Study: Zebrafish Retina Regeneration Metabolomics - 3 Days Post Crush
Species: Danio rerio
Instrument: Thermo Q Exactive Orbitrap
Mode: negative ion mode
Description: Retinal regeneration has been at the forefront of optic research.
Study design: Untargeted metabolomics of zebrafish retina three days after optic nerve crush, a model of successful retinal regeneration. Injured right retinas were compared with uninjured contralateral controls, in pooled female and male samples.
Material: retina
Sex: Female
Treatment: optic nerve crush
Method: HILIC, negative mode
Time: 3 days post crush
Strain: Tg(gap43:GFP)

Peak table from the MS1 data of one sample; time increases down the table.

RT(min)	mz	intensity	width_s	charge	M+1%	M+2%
12.75	124.003	3.9e4	48	-	-	-
12.75	150.066	3.5e4	16	-	-	-
12.75	138.030	3.3e4	12	-	-	-
12.77	177.040	4.4e4	39	-	-	-
12.78	243.010	2.1e5	86	-	-	-
12.80	97.971	1.7e5	82	-	-	-
12.80	221.122	4.3e4	23	-	-	-
12.80	161.045	3.7e4	8	-	-	-
12.80	282.253	3.6e4	9	-	-	-
12.80	390.295	3.4e4	5	-	-	-
12.80	196.869	3.2e4	9	-	-	-
12.82	339.762	4.5e4	21	-	-	-
12.83	191.007	5.9e4	53	-	-	-
12.83	131.989	5.2e4	44	-	-	-
12.83	239.872	5.1e4	53	-	-	-
12.83	498.971	4.2e4	46	-	-	-
12.83	496.974	3.6e4	10	-	-	-
12.85	132.991	1.0e5	66	-	-	-
12.85	365.268	4.8e4	18	-	-	-
12.85	152.043	4.8e4	75	-	-	-
12.85	228.205	4.4e4	34	-	-	-
12.87	168.890	4.3e4	28	-	-	-
12.87	141.055	4.1e4	23	-	-	-
12.87	192.111	4.0e4	14	-	-	-
12.87	87.019	3.9e4	15	-	-	-
12.87	380.256	3.3e4	6	-	-	-
12.89	146.053	5.4e4	12	-	-	-
12.89	191.092	3.2e4	14	-	-	-
12.90	174.954	6.5e4	6	-	-	-
12.90	323.814	4.6e4	57	-	-	-
12.90	116.935	4.2e4	24	-	-	-
12.90	125.023	4.0e4	13	-	-	-
12.90	461.016	3.5e4	21	-	-	-
12.92	158.956	4.5e4	29	-	-	-
12.92	117.926	4.3e4	6	-	-	-
12.92	339.797	3.9e4	15	-	-	-
12.92	220.147	3.8e4	16	-	-	-
12.94	176.082	4.7e4	99	-	-	-
12.96	116.941	7.3e4	12	-	-	-
12.96	158.958	5.6e4	43	-	-	-
